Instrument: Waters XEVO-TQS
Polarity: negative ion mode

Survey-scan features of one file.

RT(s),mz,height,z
285,293.064,5.5e6,-
285,293.320,5.2e6,-
285,293.384,4.2e6,-
285,269.500,4.2e6,-
285,292.680,3.3e6,-
285,221.155,2.8e6,-
285,197.398,2.4e6,-
285,310.672,2.2e6,-
285,269.884,2.0e6,-
285,258.999,1.9e6,-
285,147.386,1.4e6,-
288,292.872,7.3e6,-
288,293.128,6.8e6,-
288,293.256,6.0e6,-
288,293.448,4.0e6,-
288,247.409,2.6e6,-
288,235.819,2.2e6,-
288,294.216,1.9e6,-
288,220.899,1.7e6,-
288,163.011,1.6e6,-
288,184.079,1.2e6,-
290,281.026,6.3e6,-
290,218.530,4.8e6,-
290,281.154,3.7e6,-
290,227.687,2.6e6,-
290,146.361,1.9e6,-
290,208.092,1.7e6,-
292,310.928,2.6e6,-
292,207.772,1.8e6,-
292,123.883,1.8e6,-
292,218.402,1.4e6,-
294,132.529,2.0e6,-
294,339.485,1.9e6,-
294,339.357,1.8e6,-
294,181.133,1.2e6,-
296,218.658,5.7e6,-
296,134.898,2.3e6,-
296,337.052,2.1e6,-
296,169.479,1.9e6,-
296,178.764,1.5e6,-
